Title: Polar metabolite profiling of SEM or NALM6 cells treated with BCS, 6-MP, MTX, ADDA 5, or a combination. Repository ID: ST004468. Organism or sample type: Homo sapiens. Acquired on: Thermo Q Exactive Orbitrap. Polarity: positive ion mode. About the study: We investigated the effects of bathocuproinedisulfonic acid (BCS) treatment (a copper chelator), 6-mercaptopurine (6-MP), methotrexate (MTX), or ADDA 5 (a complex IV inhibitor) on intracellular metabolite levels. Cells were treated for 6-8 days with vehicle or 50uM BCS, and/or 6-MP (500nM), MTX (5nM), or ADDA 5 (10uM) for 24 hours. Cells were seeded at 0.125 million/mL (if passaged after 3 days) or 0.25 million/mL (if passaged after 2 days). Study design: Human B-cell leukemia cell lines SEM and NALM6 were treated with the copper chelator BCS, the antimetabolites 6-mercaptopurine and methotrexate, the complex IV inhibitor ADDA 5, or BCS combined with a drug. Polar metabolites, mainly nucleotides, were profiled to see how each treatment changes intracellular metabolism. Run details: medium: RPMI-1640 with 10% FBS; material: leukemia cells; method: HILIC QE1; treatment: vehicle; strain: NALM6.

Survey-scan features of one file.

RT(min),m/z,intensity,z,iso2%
2.27,327.201,5.5e5,-,-
2.27,364.059,4.7e5,-,-
2.27,367.005,4.4e5,-,-
2.27,420.029,3.6e5,-,-
2.27,331.140,2.6e5,-,-
2.27,254.084,2.3e5,-,-
2.27,202.180,2.1e5,-,-
2.30,139.074,3.7e5,-,-
2.33,369.351,6.1e5,-,-
2.33,178.108,3.3e5,-,-
2.35,257.076,7.2e5,-,-
2.35,255.061,6.9e5,-,-
2.35,298.103,5.4e5,-,-
2.35,280.092,5.0e5,-,-
2.35,296.087,4.5e5,-,-
2.35,328.077,3.8e5,-,-
2.35,282.108,3.6e5,-,-
2.35,295.053,3.4e5,-,-
2.35,239.049,3.4e5,-,-
2.35,493.120,3.3e5,-,-
2.35,327.022,2.5e5,-,-
2.35,314.098,2.2e5,-,-
2.35,128.034,1.2e5,-,-
2.38,249.134,5.0e5,-,-
2.38,238.968,1.8e5,-,-
2.38,421.135,1.8e5,-,-
2.41,261.134,1.9e5,-,-
2.41,312.126,1.3e5,-,-
2.43,256.175,6.9e5,-,-
2.43,707.541,6.4e5,-,-
2.43,797.623,5.6e5,-,-
2.43,368.081,5.6e5,-,-
2.43,261.087,5.0e5,-,-
2.43,554.107,4.9e5,-,-
2.43,366.066,4.8e5,-,-
2.43,404.075,4.8e5,-,-
2.43,450.096,4.8e5,-,-
2.43,147.055,4.6e5,-,-
2.43,502.243,4.5e5,-,-
2.43,309.107,4.5e5,-,-
2.43,261.048,4.5e5,-,-
2.43,478.091,4.5e5,-,-
2.43,535.022,4.4e5,-,-
2.43,299.004,4.0e5,-,-
2.43,150.079,3.8e5,-,-
2.43,274.274,3.8e5,-,-
2.43,819.640,3.7e5,-,-
2.43,775.603,3.6e5,-,-
2.43,172.133,3.4e5,-,-
2.43,355.172,3.4e5,-,-
2.43,227.019,3.2e5,-,-
2.43,232.108,3.2e5,-,-
2.43,844.651,3.0e5,-,-
2.43,330.336,2.9e5,-,-
2.43,363.058,2.8e5,-,-
2.43,315.010,2.8e5,-,-
2.43,369.074,2.6e5,-,-
2.43,692.557,2.5e5,-,-
2.43,277.043,2.5e5,-,-
2.43,543.071,2.4e5,-,-
2.43,383.156,2.3e5,-,-
2.43,815.633,2.3e5,-,-
2.43,251.175,2.2e5,-,-
2.43,307.092,2.1e5,-,-
2.43,754.570,2.1e5,-,-
2.43,310.249,2.0e5,-,-
2.43,142.122,1.9e5,-,-
2.43,359.371,1.9e5,-,-
2.43,800.613,1.9e5,-,-
2.43,420.086,1.9e5,-,-
2.43,304.109,1.9e5,-,-
2.43,394.070,1.8e5,-,-
2.43,755.538,1.5e5,-,-
2.43,181.034,1.5e5,-,-
2.46,196.096,7.6e5,-,-
2.46,174.149,5.0e5,-,-
2.46,264.098,2.6e5,-,-
2.46,363.079,2.2e5,-,-
2.46,814.686,1.9e5,-,-
2.46,294.108,1.8e5,-,-
2.49,194.081,1.7e5,-,-
2.49,135.101,1.4e5,-,-
2.51,171.112,7.4e5,-,-
2.51,404.031,7.3e5,-,-
2.51,269.112,7.1e5,1,-
2.51,295.092,6.9e5,-,-
2.51,278.113,4.3e5,-,-
2.51,233.092,4.3e5,-,-
2.51,300.289,4.3e5,-,-
2.51,208.016,4.1e5,-,-
2.51,322.103,3.9e5,-,-
2.51,249.087,3.7e5,-,-
2.51,212.149,3.5e5,-,-
2.51,311.087,3.1e5,-,-
2.51,222.087,3.0e5,-,-
2.51,164.082,2.9e5,-,-
2.51,213.058,2.6e5,-,-
2.51,324.091,2.5e5,-,-
2.51,432.039,2.5e5,-,-
2.51,220.108,2.5e5,-,-
2.51,386.977,2.2e5,-,-
2.51,286.097,2.1e5,-,-
2.51,296.123,2.1e5,-,-
2.51,234.077,2.0e5,-,-
2.51,282.279,1.9e5,-,-
2.51,860.613,1.9e5,-,-
2.51,177.112,1.8e5,-,-
2.51,237.098,1.8e5,-,-
2.51,448.232,1.7e5,-,-
2.51,102.091,1.7e5,-,-
2.51,150.127,1.6e5,-,-
2.51,775.639,1.5e5,-,-
2.51,227.175,1.4e5,-,-
2.54,221.092,6.3e5,-,-
2.54,176.081,3.6e5,-,-
2.54,333.155,2.6e5,-,-
2.54,413.126,2.6e5,-,-
2.54,172.152,2.1e5,-,-
2.54,181.097,2.0e5,-,-
2.54,214.090,2.0e5,-,-
2.54,330.054,1.5e5,-,-
2.54,569.040,1.5e5,-,-
2.54,238.118,1.2e5,-,-
2.57,124.124,3.3e5,-,-
2.59,139.086,7.3e5,-,-
2.59,167.072,5.6e5,-,-
2.59,210.069,4.6e5,-,-
2.59,138.078,3.1e5,-,-
2.59,525.100,2.3e5,-,-
2.59,167.095,2.3e5,-,-
2.59,191.081,1.8e5,-,-
2.62,201.087,6.7e5,-,-
2.62,340.144,4.3e5,-,-
2.62,214.107,3.5e5,-,-
2.62,119.060,2.6e5,-,-
2.62,540.135,2.1e5,-,-
2.62,86.060,1.8e5,-,-
2.62,108.068,1.6e5,-,-
2.65,167.087,7.9e5,-,-
2.65,167.069,2.4e5,-,-
2.65,150.068,1.6e5,-,-
2.65,84.044,1.4e5,-,-
2.67,199.071,1.6e5,-,-
2.70,124.093,6.7e5,-,-
2.70,518.256,6.3e5,1,-
2.70,111.091,5.5e5,-,-
2.70,328.109,5.0e5,-,-
2.70,160.075,4.9e5,-,-
2.70,206.092,4.9e5,-,-
2.70,193.077,4.1e5,-,-
2.70,138.055,3.9e5,-,-
2.70,135.055,3.8e5,-,-
2.70,289.129,3.5e5,-,-
2.70,236.103,3.4e5,-,-
2.70,127.086,3.3e5,-,-
2.70,103.086,3.2e5,-,-
2.70,271.055,3.2e5,-,-
2.70,194.092,3.1e5,-,-
2.70,537.191,3.0e5,-,-
2.70,386.162,2.7e5,-,-
2.70,367.060,2.7e5,-,-
2.70,238.089,2.6e5,-,-
2.70,251.185,2.2e5,-,-
2.70,237.087,2.2e5,-,-
2.70,181.026,2.0e5,-,-
2.70,147.091,1.8e5,-,-
2.70,158.117,1.7e5,-,-
2.70,157.133,1.6e5,-,-
2.70,183.112,1.5e5,-,-
2.70,160.097,1.5e5,-,-
2.73,721.506,6.8e5,1,-
2.73,138.091,6.6e5,-,-
2.73,130.086,6.1e5,-,-
2.73,475.074,5.9e5,-,-
2.73,724.527,5.9e5,-,-
2.73,167.091,5.8e5,-,-
2.73,189.113,5.7e5,-,-
2.73,170.117,5.5e5,-,-
2.73,269.076,5.1e5,-,-
2.73,153.066,5.0e5,-,-
2.73,435.219,4.4e5,-,-
2.73,438.220,4.3e5,-,-
2.73,506.257,4.1e5,-,-
2.73,444.379,4.1e5,-,-
2.73,107.060,4.1e5,-,-
2.73,445.177,3.4e5,-,-
2.73,818.637,3.4e5,-,-
2.73,396.199,3.3e5,-,-
2.73,813.682,3.3e5,-,-
2.73,184.060,3.2e5,-,-
2.73,773.586,2.7e5,-,-
2.73,338.157,2.6e5,-,-
2.73,89.060,2.5e5,-,-
2.73,461.358,2.5e5,-,-
2.73,350.157,2.4e5,-,-
2.73,352.059,2.4e5,-,-
2.73,362.157,2.4e5,-,-
2.73,152.070,2.3e5,-,-
2.73,188.128,2.1e5,-,-
2.73,370.168,2.0e5,-,-
2.73,428.384,2.0e5,-,-
2.73,207.076,2.0e5,-,-
2.73,381.171,2.0e5,-,-
2.73,410.373,1.9e5,-,-
2.73,719.541,1.8e5,-,-
2.73,363.166,1.8e5,-,-
2.73,412.389,1.8e5,-,-
2.73,166.086,1.8e5,-,-
2.73,313.118,1.7e5,-,-
2.73,244.088,1.6e5,-,-
2.73,87.055,1.4e5,-,-
2.73,354.336,1.3e5,-,-
2.75,168.123,6.5e5,-,-
2.75,127.050,2.5e5,-,-
2.75,314.341,1.7e5,-,-
2.75,820.619,1.6e5,-,-
2.75,431.384,1.6e5,-,-
2.78,72.068,4.8e5,-,-
2.78,101.034,1.6e5,-,-
2.78,336.326,1.4e5,-,-
2.81,199.107,6.9e5,-,-
2.81,229.070,5.6e5,-,-
2.81,178.097,4.0e5,-,-
2.81,140.034,1.9e5,-,-
2.83,281.140,5.1e5,-,-
2.83,246.170,5.0e5,-,-
2.83,170.044,3.8e5,-,-
2.83,324.064,3.8e5,-,-
2.83,208.154,3.1e5,-,-
2.83,226.071,2.6e5,-,-
2.83,356.167,2.6e5,-,-
2.83,631.079,2.4e5,-,-
2.83,154.097,2.3e5,-,-
2.83,351.064,2.2e5,-,-
2.83,349.048,2.1e5,-,-
2.83,278.074,1.9e5,-,-
2.83,219.124,1.6e5,-,-
2.83,135.080,1.5e5,-,-
2.83,748.579,1.4e5,-,-
2.86,299.087,3.8e5,-,-
2.86,182.092,2.8e5,-,-
2.86,188.055,2.8e5,-,-
2.86,238.118,2.0e5,-,-
2.86,298.139,1.5e5,-,-
2.86,681.483,1.4e5,-,-
2.89,164.082,2.0e5,-,-
2.89,207.124,1.7e5,-,-
2.89,282.116,1.7e5,-,-
2.91,327.118,6.0e5,-,-
2.91,355.063,5.7e5,-,-
2.91,208.108,4.8e5,-,-
2.91,307.038,4.1e5,-,-
2.91,239.139,2.9e5,-,-
2.91,109.076,2.9e5,-,-
2.91,180.065,2.7e5,-,-
2.91,296.123,2.6e5,-,-
2.91,492.014,2.3e5,-,-
2.91,203.175,2.1e5,-,-
2.91,241.150,2.0e5,-,-
2.91,209.092,1.9e5,-,-
2.91,349.096,1.8e5,-,-
2.91,378.075,1.8e5,-,-
2.91,448.232,1.7e5,-,-
2.91,200.092,1.7e5,-,-
2.91,211.169,1.7e5,-,-
2.91,150.128,1.3e5,-,-
2.94,220.071,4.6e5,-,-
2.94,281.113,2.7e5,-,-
2.94,155.075,2.2e5,-,-
2.94,148.087,1.7e5,-,-
2.97,498.879,5.7e5,-,-
2.97,910.848,3.0e5,-,-
2.97,305.037,3.0e5,-,-
2.97,472.915,2.8e5,-,-
2.97,194.044,1.5e5,-,-
2.99,312.114,7.6e5,-,-
2.99,227.102,7.5e5,-,-
2.99,341.097,6.7e5,-,-
2.99,445.108,4.4e5,-,-
2.99,659.074,4.0e5,-,-
2.99,190.061,3.7e5,-,-
2.99,239.102,3.6e5,-,-
2.99,418.070,3.4e5,-,-
2.99,283.056,3.1e5,-,-
2.99,245.113,2.9e5,-,-
2.99,423.151,2.8e5,-,-
2.99,212.102,2.7e5,-,-
2.99,204.123,2.7e5,-,-
2.99,240.086,2.7e5,-,-
2.99,196.108,2.6e5,-,-
2.99,96.044,2.6e5,-,-
2.99,371.108,2.5e5,-,-
2.99,210.087,2.4e5,-,-
2.99,443.093,2.3e5,-,-
2.99,894.850,2.2e5,-,-
2.99,200.055,2.2e5,-,-
2.99,900.859,2.1e5,-,-
2.99,126.066,2.0e5,-,-
2.99,193.060,2.0e5,-,-
2.99,284.124,2.0e5,-,-
2.99,286.097,2.0e5,-,-
2.99,411.097,1.9e5,-,-
2.99,128.034,1.9e5,-,-
2.99,254.084,1.8e5,-,-
2.99,193.158,1.8e5,-,-
2.99,354.227,1.7e5,-,-
2.99,280.129,1.7e5,-,-
2.99,495.025,1.6e5,-,-
2.99,422.977,1.6e5,-,-
2.99,156.102,1.3e5,-,-
2.99,124.039,1.3e5,-,-
3.02,167.092,6.6e5,-,-
3.02,79.022,5.5e5,-,-
3.02,271.092,5.3e5,-,-
3.02,157.035,3.5e5,-,-
3.02,267.097,3.2e5,-,-
3.02,253.081,2.8e5,-,-
3.02,152.082,2.3e5,-,-
3.02,154.061,2.1e5,-,-
3.02,548.228,1.9e5,-,-
3.02,90.055,1.1e5,-,-
3.05,120.048,4.0e5,-,-
3.05,312.126,1.7e5,-,-
3.05,158.081,1.4e5,-,-
3.07,80.020,4.9e5,-,-
3.07,117.102,1.6e5,-,-
3.10,102.055,6.6e5,-,-
3.10,234.133,4.6e5,-,-
3.10,120.065,4.5e5,-,-
3.10,150.055,3.6e5,-,-
3.10,491.104,3.6e5,-,-
3.10,905.892,2.8e5,-,-
3.10,192.086,2.8e5,-,-
3.10,235.069,2.6e5,-,-
3.10,184.108,2.5e5,-,-
3.10,228.086,2.2e5,-,-
3.10,453.161,1.9e5,-,-
3.10,188.091,1.9e5,-,-
3.10,199.071,1.8e5,-,-
3.10,255.097,1.8e5,-,-
3.10,440.943,1.6e5,-,-
3.10,120.102,1.4e5,-,-
3.10,483.908,1.4e5,-,-
3.10,257.054,1.2e5,-,-
3.10,87.399,1.1e5,-,-
3.13,373.124,6.8e5,-,-
3.13,177.066,6.7e5,-,-
3.13,269.112,6.5e5,1,-
3.13,846.905,6.0e5,1,-
3.13,445.945,4.8e5,-,-
3.13,216.086,4.1e5,-,-
3.13,202.180,3.5e5,-,-
3.13,285.107,3.3e5,-,-
3.13,184.084,3.2e5,-,-
3.13,316.041,2.8e5,-,-
3.13,121.039,2.7e5,-,-
3.13,354.075,2.7e5,-,-
3.13,460.041,2.5e5,-,-
3.13,396.140,2.3e5,-,-
3.13,286.139,1.4e5,-,-
3.13,221.055,1.4e5,-,-
3.13,164.082,1.4e5,-,-
3.13,184.006,1.2e5,-,-
3.15,224.103,3.8e5,-,-
3.15,141.102,1.7e5,-,-
3.15,147.080,1.6e5,-,-
3.15,309.126,1.4e5,-,-
3.15,316.066,1.4e5,-,-
3.15,836.914,1.3e5,-,-
3.15,256.966,1.2e5,-,-
3.21,303.071,2.1e5,-,-
3.21,311.087,1.5e5,-,-
3.23,185.099,6.1e5,-,-
3.23,420.318,1.3e5,-,-
3.26,185.080,4.9e5,-,-
3.26,168.078,1.7e5,-,-
3.26,203.102,1.2e5,-,-
3.26,135.101,1.1e5,-,-
3.26,138.078,1.1e5,-,-
3.29,185.103,6.2e5,-,-
3.29,154.073,4.1e5,-,-
3.29,185.024,3.6e5,-,-
3.29,185.105,3.1e5,-,-
3.29,207.073,2.8e5,-,-
3.29,848.901,2.0e5,-,-
3.29,167.074,1.9e5,-,-
3.29,357.092,1.9e5,-,-
3.29,181.060,1.4e5,-,-
3.29,431.092,1.4e5,-,-
3.29,263.069,1.4e5,-,-
3.29,226.118,1.4e5,-,-
3.31,151.086,6.4e5,-,-
3.31,126.055,5.8e5,-,-
3.31,211.088,5.2e5,-,-
3.31,257.090,5.1e5,-,-
3.31,140.070,4.4e5,-,-
3.31,446.010,3.8e5,-,-
3.31,246.060,3.8e5,-,-
3.31,329.097,3.7e5,-,-
3.31,289.065,3.6e5,-,-
